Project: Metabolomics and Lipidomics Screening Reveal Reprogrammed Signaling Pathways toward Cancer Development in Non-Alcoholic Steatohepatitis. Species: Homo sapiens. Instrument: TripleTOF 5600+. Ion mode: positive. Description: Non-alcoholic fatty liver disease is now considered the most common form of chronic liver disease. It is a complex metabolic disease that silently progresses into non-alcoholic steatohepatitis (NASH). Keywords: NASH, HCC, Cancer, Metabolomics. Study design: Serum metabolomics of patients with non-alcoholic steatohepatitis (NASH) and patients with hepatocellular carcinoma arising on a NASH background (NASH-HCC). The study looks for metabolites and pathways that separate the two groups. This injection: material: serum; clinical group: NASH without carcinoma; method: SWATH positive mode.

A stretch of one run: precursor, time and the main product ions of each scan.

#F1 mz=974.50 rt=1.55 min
203.0527 <4106>, 778.4482 <4109>, 780.4477 <7686>, 782.4436 <10000>, 784.4423 <7002>, 786.4350 <4138>, 796.4200 <4856>, 798.4148 <5557>, 800.4185 <4507>, 958.3139 <3770>

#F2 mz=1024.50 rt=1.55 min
203.0516 <6626>, 383.1147 <4238>, 778.4451 <4294>, 780.4434 <8228>, 782.4443 <10000>, 784.4363 <6831>, 786.4310 <4558>, 796.4217 <5933>, 798.4129 <5649>, 1016.2766 <4351>

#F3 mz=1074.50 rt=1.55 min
203.0522 <7769>, 383.1141 <5049>, 778.4506 <5439>, 780.4373 <9116>, 782.4450 <10000>, 784.4418 <9741>, 786.4302 <5757>, 796.4129 <5200>, 798.4124 <6338>, 1068.3898 <4580>

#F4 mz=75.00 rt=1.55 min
53.0023 <389>, 55.0552 <542>, 56.0495 <707>, 57.0578 <599>, 58.0654 <6680>, 59.0606 <8623>, 60.0446 <10000>, 61.0409 <3079>, 70.0653 <1564>, 72.0814 <474>

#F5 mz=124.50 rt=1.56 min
55.0547 <1687>, 58.0651 <8037>, 59.0721 <3975>, 60.0444 <1740>, 70.0654 <10000>, 72.0814 <2334>, 84.0806 <2542>, 114.0667 <1400>, 116.0716 <1404>, 118.0870 <8677>

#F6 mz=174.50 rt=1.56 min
59.0675 <2144>, 70.0657 <3853>, 80.9482 <2112>, 84.0812 <3857>, 85.0288 <2656>, 103.0397 <2273>, 118.0870 <10000>, 130.0884 <2167>, 143.1194 <2754>, 162.1141 <8242>

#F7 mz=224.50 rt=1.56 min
80.9473 <1581>, 82.9444 <623>, 90.9760 <709>, 144.1015 <10000>, 145.1038 <1142>, 187.0571 <1104>, 191.0400 <696>, 203.0510 <5425>, 204.0560 <1613>, 205.1574 <581>

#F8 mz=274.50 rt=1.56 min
80.9480 <8262>, 82.9450 <2515>, 104.9933 <1685>, 149.0246 <3860>, 160.0356 <1381>, 162.0511 <1937>, 165.0147 <1593>, 203.0541 <10000>, 204.0570 <1272>, 225.0375 <1432>

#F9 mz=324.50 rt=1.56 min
80.9468 <4180>, 82.9436 <1387>, 138.9047 <1251>, 160.0331 <1406>, 162.0490 <1395>, 191.0403 <2198>, 203.0517 <10000>, 204.0545 <1251>, 216.9228 <1691>, 280.0906 <955>

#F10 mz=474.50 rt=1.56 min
80.9471 <5439>, 191.0398 <7603>, 196.8644 <7588>, 198.8612 <7241>, 203.0520 <8613>, 216.9226 <7656>, 254.8239 <8232>, 256.8210 <10000>, 312.7836 <5244>, 314.7798 <7886>

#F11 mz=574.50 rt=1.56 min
191.0417 <4087>, 196.8665 <4705>, 198.8631 <5020>, 203.0536 <3645>, 254.8264 <6562>, 256.8232 <10000>, 258.8200 <4700>, 280.0929 <4238>, 372.7390 <3662>, 374.7374 <4277>

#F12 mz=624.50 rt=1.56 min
191.0425 <3938>, 203.0540 <4258>, 254.8257 <7271>, 256.8224 <10000>, 258.8191 <3992>, 280.0947 <4390>, 372.7379 <3857>, 374.7370 <3621>, 430.6985 <4946>, 432.6957 <6211>

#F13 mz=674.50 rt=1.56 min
191.0412 <7700>, 203.0528 <8408>, 254.8257 <7939>, 256.8211 <10000>, 258.8187 <5410>, 280.0906 <5283>, 314.7794 <4702>, 372.7377 <5303>, 430.6956 <5283>, 488.6527 <9409>

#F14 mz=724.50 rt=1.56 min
191.0410 <3313>, 203.0529 <10000>, 256.8218 <2781>, 280.0929 <3230>, 372.7401 <2471>, 430.6967 <2822>, 432.6927 <2576>, 546.6118 <2703>, 548.6105 <3486>, 550.6072 <2874>

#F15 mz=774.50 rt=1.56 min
203.0536 <8662>, 490.6543 <8423>, 546.6142 <7769>, 548.6141 <8379>, 550.6095 <7061>, 604.5762 <6914>, 606.5692 <10000>, 608.5683 <8877>, 664.5314 <8203>, 666.5259 <8560>

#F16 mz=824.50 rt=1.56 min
203.0541 <10000>, 548.6133 <3867>, 606.5673 <3770>, 662.5283 <4011>, 664.5278 <6582>, 666.5291 <5713>, 780.4489 <7988>, 782.4493 <7861>, 784.4432 <5601>, 802.4185 <4827>

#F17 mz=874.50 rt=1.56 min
203.0538 <10000>, 383.1176 <3740>, 680.4953 <2903>, 778.4440 <4001>, 780.4481 <6792>, 782.4485 <7832>, 784.4388 <5073>, 796.4202 <2971>, 798.4213 <3264>, 800.4178 <3542>

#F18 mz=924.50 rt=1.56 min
203.0514 <10000>, 383.1139 <6079>, 780.4421 <4470>, 782.4409 <4275>, 784.4413 <5474>, 786.4375 <5107>, 796.4291 <3459>, 798.4186 <4131>, 800.4128 <4492>, 802.4134 <3589>

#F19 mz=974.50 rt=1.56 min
203.0509 <10000>, 383.1139 <6270>, 778.4410 <4790>, 780.4399 <8984>, 782.4385 <9199>, 784.4307 <7974>, 786.4306 <5410>, 796.4206 <4907>, 798.4105 <6963>, 800.4027 <6621>

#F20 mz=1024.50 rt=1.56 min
203.0529 <4839>, 383.1169 <3025>, 778.4519 <4365>, 780.4462 <8838>, 782.4432 <10000>, 784.4402 <8706>, 786.4368 <4583>, 796.4169 <5493>, 798.4155 <7036>, 800.4171 <5869>

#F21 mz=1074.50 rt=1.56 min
203.0535 <8081>, 383.1166 <5054>, 778.4435 <5864>, 780.4510 <9414>, 782.4545 <10000>, 784.4341 <7822>, 786.4371 <4509>, 794.4356 <4382>, 796.4277 <5610>, 798.4145 <7100>

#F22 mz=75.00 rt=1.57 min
53.0012 <382>, 55.0541 <698>, 56.0491 <648>, 57.0577 <750>, 58.0649 <6528>, 59.0593 <8486>, 60.0435 <10000>, 61.0398 <2668>, 70.0646 <1332>, 72.0803 <516>

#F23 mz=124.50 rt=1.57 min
55.0539 <1514>, 58.0645 <6792>, 59.0712 <3357>, 60.0440 <1948>, 70.0643 <10000>, 72.0797 <3042>, 84.0798 <2515>, 114.0659 <1467>, 116.0700 <1521>, 118.0858 <6646>

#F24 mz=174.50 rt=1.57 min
59.0635 <2070>, 70.0657 <3333>, 80.9480 <2379>, 84.0808 <3201>, 85.0288 <2529>, 103.0392 <2844>, 118.0862 <10000>, 130.0867 <2352>, 143.1175 <2281>, 162.1118 <7778>

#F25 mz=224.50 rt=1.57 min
80.9481 <1274>, 82.9453 <565>, 90.9771 <520>, 144.1025 <10000>, 145.1046 <820>, 162.0497 <388>, 187.0576 <880>, 191.0403 <474>, 203.0528 <4712>, 204.0563 <1169>

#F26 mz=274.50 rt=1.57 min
80.9482 <7778>, 82.9456 <2822>, 104.9927 <1620>, 149.0241 <4570>, 160.0353 <1753>, 162.0515 <2114>, 165.0149 <1355>, 203.0539 <10000>, 204.0590 <1429>, 225.0372 <1636>

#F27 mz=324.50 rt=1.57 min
80.9472 <4443>, 82.9442 <1755>, 138.9073 <1382>, 160.0352 <1479>, 162.0503 <1852>, 191.0409 <2029>, 198.8625 <892>, 203.0536 <10000>, 204.0572 <1152>, 216.9236 <1486>

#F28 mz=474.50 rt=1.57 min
80.9473 <5767>, 162.0491 <5464>, 191.0411 <5791>, 196.8648 <7368>, 198.8620 <7720>, 203.0526 <8774>, 216.9232 <7822>, 254.8237 <7256>, 256.8204 <10000>, 314.7800 <7241>

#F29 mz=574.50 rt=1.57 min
191.0416 <3677>, 196.8660 <3870>, 198.8627 <4702>, 203.0536 <4824>, 254.8233 <6812>, 256.8220 <10000>, 258.8187 <5298>, 280.0926 <3816>, 372.7387 <4954>, 374.7352 <3931>

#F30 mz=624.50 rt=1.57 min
191.0413 <3970>, 196.8653 <3850>, 198.8627 <4631>, 203.0540 <5547>, 254.8246 <6523>, 256.8229 <10000>, 258.8189 <4668>, 430.6975 <6455>, 432.6929 <5049>, 490.6503 <4148>

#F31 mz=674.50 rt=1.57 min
191.0416 <3162>, 203.0541 <10000>, 254.8253 <3838>, 256.8227 <6084>, 258.8191 <2976>, 372.7403 <4089>, 430.6972 <3022>, 488.6545 <4458>, 490.6548 <4707>, 492.6506 <3262>

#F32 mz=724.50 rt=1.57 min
191.0405 <2903>, 203.0538 <10000>, 256.8226 <3259>, 280.0935 <3452>, 372.7379 <3899>, 383.1216 <2971>, 430.7004 <3398>, 432.6945 <3479>, 546.6154 <2837>, 548.6129 <3149>

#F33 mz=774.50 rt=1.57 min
203.0546 <10000>, 430.6982 <5366>, 432.6981 <5679>, 488.6566 <5283>, 490.6568 <6157>, 548.6138 <5688>, 606.5740 <8379>, 608.5720 <6621>, 664.5318 <6138>, 666.5284 <6118>

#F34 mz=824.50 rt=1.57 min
203.0529 <10000>, 383.1169 <5000>, 662.5270 <3738>, 664.5256 <4775>, 666.5252 <4011>, 668.5265 <3296>, 780.4417 <4971>, 782.4464 <5293>, 784.4354 <4087>, 802.4070 <4146>

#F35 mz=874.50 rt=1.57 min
203.0544 <8906>, 383.1164 <4517>, 682.4980 <4421>, 778.4507 <5645>, 780.4446 <8774>, 782.4448 <10000>, 784.4468 <5732>, 796.4282 <4512>, 798.4189 <5410>, 800.4103 <4395>

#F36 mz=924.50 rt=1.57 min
203.0512 <10000>, 383.1165 <5469>, 780.4421 <3987>, 782.4410 <4026>, 784.4376 <5425>, 786.4332 <4170>, 794.4289 <2764>, 796.4081 <4561>, 798.4233 <4929>, 800.4099 <4231>

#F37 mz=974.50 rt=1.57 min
203.0538 <10000>, 383.1183 <7495>, 778.4574 <4680>, 780.4448 <7905>, 782.4481 <9199>, 784.4420 <7627>, 786.4404 <6274>, 796.4215 <5308>, 798.4169 <7036>, 800.4186 <4912>

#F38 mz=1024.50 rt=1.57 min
203.0533 <6782>, 383.1186 <5039>, 778.4419 <5142>, 780.4477 <9028>, 782.4436 <10000>, 784.4348 <8164>, 786.4286 <5356>, 796.4203 <5205>, 798.4215 <6279>, 800.4116 <3989>

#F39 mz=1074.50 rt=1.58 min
203.0539 <10000>, 219.0287 <4294>, 383.1187 <6631>, 778.4531 <4272>, 780.4517 <9282>, 782.4456 <7979>, 784.4355 <9404>, 796.4147 <4851>, 798.4249 <4814>, 800.4216 <6475>

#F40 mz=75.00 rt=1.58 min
55.0522 <502>, 56.0491 <371>, 57.0566 <511>, 58.0643 <3704>, 59.0588 <3875>, 60.0428 <10000>, 61.0390 <1882>, 70.0640 <1260>, 72.0785 <312>

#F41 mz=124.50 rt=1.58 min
55.0539 <1829>, 58.0645 <6606>, 59.0713 <2988>, 60.0441 <2113>, 70.0645 <10000>, 72.0801 <3323>, 84.0801 <2783>, 114.0657 <1298>, 116.0701 <1466>, 118.0861 <6597>

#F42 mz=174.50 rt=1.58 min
59.0640 <2229>, 70.0654 <3154>, 80.9478 <2646>, 84.0806 <3342>, 85.0289 <2581>, 103.0396 <2654>, 118.0869 <10000>, 130.0883 <2306>, 143.1190 <2878>, 162.1132 <9521>

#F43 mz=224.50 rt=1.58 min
80.9482 <1616>, 82.9456 <687>, 90.9771 <897>, 144.1025 <10000>, 145.1049 <1185>, 162.0514 <567>, 187.0581 <1399>, 191.0402 <559>, 203.0528 <5688>, 204.0575 <1586>

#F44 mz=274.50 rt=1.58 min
80.9472 <7710>, 82.9440 <2581>, 104.9913 <1658>, 149.0230 <4934>, 160.0348 <1561>, 162.0503 <2825>, 165.0144 <1450>, 203.0531 <10000>, 204.0556 <1216>, 225.0353 <1475>

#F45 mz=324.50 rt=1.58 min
80.9472 <4199>, 82.9445 <1467>, 138.9057 <1196>, 160.0347 <1466>, 162.0499 <2262>, 187.0579 <816>, 191.0400 <1899>, 203.0522 <10000>, 204.0570 <1025>, 216.9231 <1221>

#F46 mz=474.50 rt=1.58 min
80.9486 <5396>, 162.0517 <4768>, 191.0415 <4749>, 196.8670 <7119>, 198.8638 <7231>, 203.0543 <5879>, 216.9243 <6558>, 254.8262 <6431>, 256.8230 <10000>, 314.7826 <6719>

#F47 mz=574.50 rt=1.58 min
191.0416 <2961>, 196.8654 <4363>, 198.8626 <4131>, 203.0525 <4556>, 254.8245 <3884>, 256.8210 <10000>, 258.8170 <4585>, 280.0909 <3516>, 372.7383 <4397>, 374.7362 <4497>

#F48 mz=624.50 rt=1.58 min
196.8657 <3364>, 203.0539 <8848>, 254.8247 <4836>, 256.8214 <10000>, 258.8195 <4053>, 280.0920 <3279>, 314.7797 <3032>, 372.7424 <3164>, 430.6951 <5254>, 432.6958 <5024>

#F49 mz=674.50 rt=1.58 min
191.0419 <4963>, 203.0533 <9404>, 254.8234 <6919>, 256.8223 <10000>, 258.8185 <4985>, 372.7390 <4478>, 374.7384 <4199>, 488.6525 <5303>, 490.6505 <5552>, 492.6511 <4893>

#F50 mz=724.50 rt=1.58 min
203.0541 <10000>, 219.0282 <2747>, 256.8252 <2710>, 280.0947 <3237>, 383.1186 <2832>, 430.6979 <2769>, 432.6939 <2979>, 546.6127 <3359>, 548.6088 <4199>, 550.6107 <3201>

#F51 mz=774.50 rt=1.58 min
203.0540 <7627>, 432.6960 <6641>, 488.6576 <7173>, 490.6549 <8604>, 548.6142 <8174>, 604.5735 <7407>, 606.5726 <10000>, 608.5733 <8579>, 664.5309 <8735>, 666.5322 <8081>

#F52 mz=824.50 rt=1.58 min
203.0530 <10000>, 383.1147 <5298>, 488.6587 <2832>, 548.6098 <2976>, 606.5755 <2537>, 664.5287 <3682>, 666.5186 <3159>, 780.4478 <3391>, 782.4388 <4124>, 784.4382 <3281>

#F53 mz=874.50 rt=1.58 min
203.0526 <6592>, 383.1137 <3533>, 680.4913 <3979>, 778.4440 <5498>, 780.4445 <9980>, 782.4416 <10000>, 784.4369 <6548>, 796.4120 <4070>, 798.4130 <5913>, 800.4154 <3984>

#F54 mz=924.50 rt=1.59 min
203.0527 <7153>, 780.4421 <4392>, 782.4396 <7222>, 784.4437 <8765>, 786.4403 <8589>, 794.4214 <5376>, 796.4276 <8086>, 798.4198 <10000>, 800.4098 <8486>, 802.4099 <5049>

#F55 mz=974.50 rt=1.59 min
778.4479 <4924>, 780.4491 <8506>, 782.4461 <10000>, 784.4467 <7554>, 796.4239 <6104>, 798.4197 <8408>, 800.4194 <4192>, 956.3178 <5132>, 958.3151 <4756>, 960.3129 <4080>

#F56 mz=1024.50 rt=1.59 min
203.0535 <4446>, 778.4479 <4187>, 780.4482 <8169>, 782.4452 <10000>, 784.4442 <7485>, 786.4364 <5166>, 796.4232 <5483>, 798.4233 <4905>, 800.4214 <5146>, 1018.2656 <3718>

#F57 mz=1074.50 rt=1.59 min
203.0538 <7056>, 778.4489 <5493>, 780.4474 <10000>, 782.4454 <9961>, 784.4357 <8115>, 786.4321 <4055>, 796.4224 <3994>, 798.4182 <6201>, 800.4191 <5039>, 956.3165 <4980>

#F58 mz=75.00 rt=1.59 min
53.0388 <331>, 55.0550 <814>, 56.0501 <771>, 57.0573 <524>, 58.0654 <7891>, 59.0603 <7598>, 60.0443 <10000>, 61.0413 <2761>, 70.0658 <1597>, 72.0805 <739>

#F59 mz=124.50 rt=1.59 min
55.0536 <2041>, 58.0645 <6611>, 59.0711 <2981>, 60.0438 <2913>, 70.0642 <10000>, 72.0795 <3840>, 84.0799 <2314>, 114.0647 <1687>, 116.0692 <1840>, 118.0844 <7480>

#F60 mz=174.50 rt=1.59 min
59.0637 <2476>, 60.0810 <2368>, 70.0658 <3352>, 80.9478 <2703>, 84.0812 <3403>, 85.0289 <2773>, 103.0394 <2949>, 118.0862 <10000>, 130.0865 <2561>, 162.1116 <9131>

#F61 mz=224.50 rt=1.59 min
80.9482 <1083>, 82.9454 <497>, 90.9771 <513>, 144.1022 <10000>, 145.1064 <991>, 162.0521 <588>, 187.0591 <870>, 191.0414 <531>, 203.0533 <5215>, 204.0572 <1163>

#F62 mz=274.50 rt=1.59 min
80.9478 <7988>, 82.9445 <3105>, 104.9919 <1351>, 149.0244 <4858>, 160.0349 <1859>, 162.0509 <3445>, 203.0528 <10000>, 204.0574 <1660>, 216.9233 <1345>, 225.0363 <1948>

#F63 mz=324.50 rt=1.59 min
80.9482 <5112>, 82.9449 <1857>, 138.9065 <1389>, 160.0347 <1655>, 162.0512 <2539>, 191.0415 <2251>, 196.8642 <1021>, 203.0537 <10000>, 204.0567 <1249>, 216.9231 <1449>

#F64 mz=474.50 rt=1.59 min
80.9473 <6050>, 162.0498 <6812>, 196.8652 <6885>, 198.8622 <7041>, 203.0531 <6323>, 216.9233 <6841>, 254.8235 <8022>, 256.8210 <10000>, 312.7830 <5605>, 314.7817 <7617>

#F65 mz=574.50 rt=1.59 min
191.0392 <3704>, 196.8651 <3650>, 198.8612 <4443>, 216.9221 <3271>, 254.8247 <5312>, 256.8203 <10000>, 258.8182 <4854>, 280.0916 <3906>, 372.7414 <4397>, 374.7388 <4490>

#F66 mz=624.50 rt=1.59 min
198.8626 <3918>, 203.0536 <8228>, 254.8259 <7573>, 256.8223 <10000>, 258.8217 <4915>, 280.0938 <4082>, 430.6977 <8179>, 432.6979 <5884>, 434.6950 <4485>, 610.1851 <4558>

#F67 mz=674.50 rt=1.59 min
191.0410 <4622>, 203.0524 <10000>, 254.8253 <3784>, 256.8215 <8735>, 372.7374 <4326>, 374.7352 <3645>, 430.6990 <3730>, 432.6957 <4597>, 488.6551 <6890>, 490.6530 <5796>

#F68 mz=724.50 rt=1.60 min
191.0414 <3303>, 203.0531 <10000>, 256.8217 <3054>, 280.0920 <3845>, 372.7392 <2637>, 374.7355 <2798>, 430.6943 <4265>, 432.6936 <2581>, 546.6155 <2620>, 548.6126 <4080>

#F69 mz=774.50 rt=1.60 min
203.0537 <10000>, 430.6972 <6411>, 488.6555 <6035>, 490.6535 <6577>, 548.6137 <7700>, 550.6067 <5991>, 606.5742 <9043>, 608.5691 <7485>, 664.5288 <7666>, 666.5281 <7261>

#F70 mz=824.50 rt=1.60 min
203.0521 <10000>, 432.6955 <3958>, 662.5261 <4912>, 664.5273 <6255>, 666.5207 <6016>, 668.5199 <4216>, 780.4465 <6523>, 782.4426 <7305>, 784.4351 <5903>, 802.4129 <4038>

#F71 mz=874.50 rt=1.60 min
203.0541 <9155>, 383.1174 <5029>, 680.5042 <3992>, 778.4504 <6460>, 780.4468 <9810>, 782.4432 <10000>, 784.4402 <7051>, 796.4243 <4329>, 798.4192 <7026>, 800.4097 <4917>

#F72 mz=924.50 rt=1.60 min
203.0536 <10000>, 383.1133 <5044>, 780.4421 <6050>, 782.4373 <5571>, 784.4333 <6768>, 786.4290 <6050>, 794.4153 <5054>, 796.4146 <6909>, 798.4150 <7603>, 800.4119 <7778>

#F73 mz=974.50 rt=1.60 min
780.4474 <7134>, 782.4501 <10000>, 784.4422 <7510>, 786.4335 <5005>, 796.4248 <6216>, 798.4154 <7080>, 800.4153 <5229>, 956.3087 <4631>, 958.3083 <5034>, 960.3001 <5337>

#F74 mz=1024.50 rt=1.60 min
203.0516 <6572>, 383.1136 <5273>, 778.4416 <5625>, 780.4448 <10000>, 782.4451 <9478>, 784.4374 <7964>, 786.4431 <5801>, 796.4146 <5728>, 798.4222 <4646>, 800.4069 <6050>

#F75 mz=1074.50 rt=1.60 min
203.0514 <6035>, 383.1147 <3826>, 778.4504 <6597>, 780.4386 <9907>, 782.4414 <10000>, 784.4335 <8003>, 786.4312 <3921>, 798.4189 <6431>, 800.4080 <6006>, 956.3190 <3813>

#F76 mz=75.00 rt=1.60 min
53.0008 <408>, 55.0529 <986>, 56.0484 <698>, 57.0561 <610>, 58.0639 <5674>, 59.0582 <7529>, 60.0427 <10000>, 61.0396 <2893>, 70.0641 <1702>, 72.0794 <743>

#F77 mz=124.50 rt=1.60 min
55.0529 <2532>, 58.0638 <8286>, 59.0704 <3569>, 60.0434 <3062>, 70.0639 <10000>, 72.0794 <3821>, 84.0789 <2949>, 114.0652 <1746>, 116.0692 <1708>, 118.0851 <8032>

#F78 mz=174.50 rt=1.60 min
59.0611 <2722>, 70.0647 <3516>, 80.9477 <2739>, 84.0801 <3337>, 85.0280 <2866>, 103.0383 <3123>, 118.0865 <9604>, 130.0876 <2416>, 143.1183 <2893>, 162.1132 <10000>

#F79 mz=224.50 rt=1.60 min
80.9473 <1453>, 82.9436 <492>, 90.9763 <626>, 144.1017 <10000>, 145.1043 <1040>, 162.0492 <666>, 187.0571 <1215>, 191.0386 <490>, 203.0518 <4729>, 204.0560 <1241>

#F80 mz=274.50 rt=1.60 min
80.9477 <9072>, 82.9448 <3193>, 96.9214 <1209>, 104.9932 <1392>, 149.0230 <4961>, 160.0346 <2073>, 162.0506 <3684>, 165.0141 <1599>, 203.0530 <10000>, 225.0348 <1370>

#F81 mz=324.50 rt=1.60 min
80.9459 <4995>, 82.9429 <1642>, 138.9039 <1202>, 160.0322 <1624>, 162.0477 <2822>, 187.0548 <959>, 191.0384 <2067>, 203.0504 <10000>, 204.0531 <1390>, 216.9195 <1273>

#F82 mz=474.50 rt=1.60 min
80.9467 <6079>, 162.0497 <7031>, 191.0398 <6182>, 196.8638 <7983>, 198.8613 <6733>, 203.0526 <5181>, 216.9225 <7407>, 254.8218 <7578>, 256.8203 <10000>, 314.7799 <6992>

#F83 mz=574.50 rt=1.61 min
162.0489 <4563>, 191.0391 <4351>, 196.8626 <4346>, 198.8612 <4397>, 254.8215 <5239>, 256.8191 <10000>, 258.8171 <6035>, 280.0895 <3779>, 338.9187 <4075>, 372.7343 <4077>

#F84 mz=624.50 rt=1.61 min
203.0520 <5337>, 254.8231 <6567>, 256.8194 <10000>, 258.8168 <5386>, 372.7383 <4009>, 374.7332 <3914>, 430.6972 <7388>, 432.6915 <6685>, 434.6923 <3801>, 490.6508 <3813>

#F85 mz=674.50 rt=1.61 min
191.0385 <5361>, 203.0522 <8315>, 254.8234 <7168>, 256.8214 <10000>, 258.8169 <4585>, 280.0905 <4641>, 430.6945 <4863>, 432.6966 <4446>, 488.6533 <8818>, 490.6501 <9087>

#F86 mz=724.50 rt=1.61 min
191.0386 <3721>, 203.0499 <10000>, 219.0253 <3782>, 280.0900 <3923>, 374.7340 <3689>, 430.6923 <5029>, 432.6948 <4409>, 546.6097 <4722>, 548.6070 <5508>, 550.6039 <5591>

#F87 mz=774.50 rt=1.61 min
203.0511 <6890>, 430.6938 <7310>, 488.6547 <7837>, 548.6089 <8442>, 604.5704 <6909>, 606.5676 <10000>, 608.5665 <7944>, 664.5270 <8862>, 666.5255 <7861>, 724.4771 <6235>

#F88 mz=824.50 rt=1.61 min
203.0514 <10000>, 662.5298 <5415>, 664.5257 <6128>, 666.5287 <5674>, 668.5222 <4790>, 724.4800 <4819>, 780.4437 <7329>, 782.4410 <8867>, 784.4381 <8730>, 802.4012 <7241>

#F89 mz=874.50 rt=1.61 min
203.0522 <6323>, 664.5200 <3918>, 680.5039 <4634>, 682.4902 <5869>, 778.4443 <6362>, 780.4500 <9312>, 782.4433 <10000>, 784.4473 <5708>, 796.4186 <4338>, 798.4149 <4814>

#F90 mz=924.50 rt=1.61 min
203.0510 <9614>, 383.1180 <5068>, 780.4311 <4722>, 782.4412 <7021>, 784.4296 <8042>, 786.4453 <5552>, 796.4210 <7720>, 798.4145 <9927>, 800.4091 <10000>, 802.4139 <5034>

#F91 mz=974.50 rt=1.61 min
203.0530 <6255>, 778.4406 <5005>, 780.4421 <8896>, 782.4393 <10000>, 784.4394 <7202>, 786.4362 <5405>, 796.4162 <4268>, 798.4095 <8042>, 800.4116 <5757>, 956.3165 <4436>

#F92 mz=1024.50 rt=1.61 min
203.0511 <5317>, 778.4528 <4536>, 780.4399 <8418>, 782.4353 <10000>, 784.4348 <8242>, 786.4293 <5688>, 796.4183 <6167>, 798.4157 <5723>, 800.4064 <5020>, 802.4013 <3564>

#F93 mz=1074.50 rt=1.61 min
203.0514 <7939>, 383.1185 <5601>, 780.4442 <10000>, 782.4406 <9414>, 784.4430 <7964>, 786.4329 <5098>, 796.4235 <5137>, 798.4245 <5024>, 800.4177 <5293>, 974.3025 <3936>

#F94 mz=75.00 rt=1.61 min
55.0537 <637>, 56.0483 <536>, 58.0636 <5142>, 59.0588 <6797>, 59.8593 <422>, 60.0424 <10000>, 61.0401 <2261>, 70.0631 <1589>, 72.0782 <423>

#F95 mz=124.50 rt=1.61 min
55.0543 <2864>, 58.0650 <7983>, 59.0720 <3140>, 60.0445 <3452>, 70.0652 <10000>, 72.0809 <5151>, 84.0807 <2837>, 114.0669 <1870>, 116.0713 <1694>, 118.0870 <7847>

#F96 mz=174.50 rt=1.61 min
59.0611 <2233>, 70.0642 <2852>, 80.9464 <3242>, 84.0798 <2458>, 85.0270 <2542>, 100.0745 <2048>, 103.0377 <2715>, 118.0853 <9482>, 130.0859 <2275>, 162.1110 <10000>

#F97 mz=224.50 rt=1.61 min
80.9461 <1539>, 90.9751 <974>, 144.1001 <10000>, 145.1037 <1060>, 162.0494 <1125>, 187.0561 <1691>, 191.0376 <831>, 203.0506 <7002>, 204.0558 <1475>, 205.1567 <782>

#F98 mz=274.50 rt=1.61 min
80.9461 <9331>, 82.9430 <2837>, 104.9903 <1207>, 138.9055 <1259>, 149.0228 <5986>, 160.0339 <2050>, 162.0495 <4712>, 203.0528 <10000>, 204.0566 <1231>, 225.0349 <1339>

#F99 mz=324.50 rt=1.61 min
80.9456 <4055>, 82.9429 <1606>, 138.9050 <1177>, 160.0346 <1625>, 162.0495 <3274>, 187.0578 <1207>, 191.0404 <1954>, 203.0528 <10000>, 204.0561 <1332>, 216.9242 <1384>

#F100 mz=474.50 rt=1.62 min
80.9459 <6157>, 162.0481 <7852>, 196.8631 <7188>, 198.8606 <7114>, 216.9210 <8164>, 254.8209 <7524>, 256.8184 <10000>, 312.7806 <5083>, 314.7781 <7339>, 316.7746 <5430>

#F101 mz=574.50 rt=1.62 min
162.0498 <5757>, 191.0399 <4546>, 196.8640 <4214>, 198.8620 <4419>, 216.9215 <5693>, 254.8247 <6807>, 256.8189 <10000>, 258.8164 <5586>, 372.7367 <4663>, 374.7326 <4153>

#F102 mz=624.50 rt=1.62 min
191.0390 <4062>, 196.8616 <4004>, 203.0508 <10000>, 216.9199 <4553>, 254.8225 <7446>, 256.8186 <9390>, 258.8143 <5215>, 430.6935 <4963>, 432.6882 <6411>, 610.1860 <4553>

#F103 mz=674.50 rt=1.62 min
191.0379 <5039>, 203.0513 <10000>, 254.8218 <5444>, 256.8182 <8926>, 258.8144 <4858>, 280.0903 <4097>, 372.7346 <4602>, 430.6902 <4065>, 488.6506 <6328>, 548.6078 <4248>

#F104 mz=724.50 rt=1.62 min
191.0387 <2266>, 203.0530 <10000>, 256.8181 <2267>, 280.0916 <2211>, 372.7351 <2830>, 374.7367 <2162>, 383.1135 <2242>, 430.6971 <2612>, 432.6926 <2781>, 548.6024 <2510>

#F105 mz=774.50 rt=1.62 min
203.0512 <8438>, 490.6516 <9751>, 546.6140 <7178>, 548.6107 <9146>, 550.6055 <7632>, 604.5695 <7705>, 606.5684 <10000>, 608.5667 <9741>, 664.5247 <9297>, 666.5246 <8838>

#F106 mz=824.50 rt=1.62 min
203.0511 <10000>, 383.1113 <5103>, 548.6049 <4768>, 662.5253 <4041>, 664.5220 <5957>, 666.5213 <5737>, 780.4324 <4504>, 782.4376 <6182>, 784.4229 <4351>, 802.4071 <4111>

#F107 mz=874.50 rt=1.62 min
203.0539 <10000>, 383.1158 <4751>, 680.4997 <5005>, 682.4944 <5059>, 778.4478 <5024>, 780.4398 <9834>, 782.4429 <9194>, 784.4392 <7197>, 798.4109 <6411>, 861.5397 <4124>

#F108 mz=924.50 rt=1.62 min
203.0526 <6802>, 780.4455 <4033>, 782.4360 <5195>, 784.4381 <5024>, 786.4304 <5034>, 794.4136 <4790>, 796.4241 <5352>, 798.4139 <10000>, 800.4152 <5278>, 802.4130 <4065>

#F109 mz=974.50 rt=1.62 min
203.0510 <5254>, 778.4406 <4929>, 780.4442 <9351>, 782.4421 <10000>, 784.4390 <7598>, 794.4220 <3416>, 796.4211 <5640>, 798.4118 <6211>, 800.4070 <5254>, 956.3184 <3889>

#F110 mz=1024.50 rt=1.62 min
203.0511 <4651>, 778.4540 <4248>, 780.4459 <8823>, 782.4387 <10000>, 784.4345 <8755>, 786.4351 <5190>, 796.4197 <6152>, 798.4098 <7627>, 800.4050 <6240>, 802.4080 <3911>

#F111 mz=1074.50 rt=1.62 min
203.0535 <10000>, 219.0275 <6040>, 383.1166 <7349>, 780.4437 <7725>, 782.4339 <8550>, 784.4360 <7539>, 796.4294 <6055>, 798.4230 <7358>, 800.4285 <4722>, 1038.4410 <5156>

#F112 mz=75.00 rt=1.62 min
55.0545 <941>, 56.0501 <844>, 57.0578 <542>, 58.0653 <3550>, 59.0612 <6724>, 59.8596 <519>, 60.0443 <10000>, 61.0418 <2308>, 70.0653 <1501>, 72.0817 <641>

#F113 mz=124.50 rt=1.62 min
55.0545 <3018>, 58.0649 <8652>, 59.0720 <3613>, 60.0442 <3774>, 70.0647 <10000>, 72.0802 <5620>, 84.0802 <3647>, 104.1059 <1794>, 114.0642 <2443>, 118.0859 <8584>

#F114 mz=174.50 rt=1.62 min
60.0797 <2185>, 70.0647 <3298>, 80.9466 <2529>, 84.0805 <2737>, 85.0276 <2844>, 100.0744 <2325>, 103.0378 <3228>, 118.0855 <9116>, 130.0844 <2213>, 162.1113 <10000>

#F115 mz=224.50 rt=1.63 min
80.9459 <1531>, 82.9432 <703>, 90.9748 <754>, 144.0996 <10000>, 145.1033 <1166>, 162.0489 <1022>, 187.0557 <1189>, 203.0505 <4890>, 204.0528 <852>, 205.1561 <443>

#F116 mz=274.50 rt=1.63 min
80.9461 <10000>, 82.9432 <2764>, 90.9754 <1323>, 138.9051 <1279>, 149.0220 <5962>, 160.0333 <2529>, 162.0493 <5601>, 165.0128 <1251>, 203.0525 <9194>, 225.0363 <1404>

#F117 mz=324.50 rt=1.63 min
80.9464 <4922>, 82.9430 <1580>, 138.9053 <1122>, 160.0334 <1760>, 162.0496 <3459>, 187.0574 <1335>, 191.0406 <1903>, 203.0514 <10000>, 204.0550 <1183>, 216.9218 <1962>

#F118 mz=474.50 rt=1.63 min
80.9461 <4888>, 162.0499 <8237>, 191.0402 <4604>, 196.8634 <6309>, 198.8605 <5547>, 203.0518 <6548>, 216.9215 <10000>, 254.8207 <5684>, 256.8189 <8682>, 314.7777 <5234>
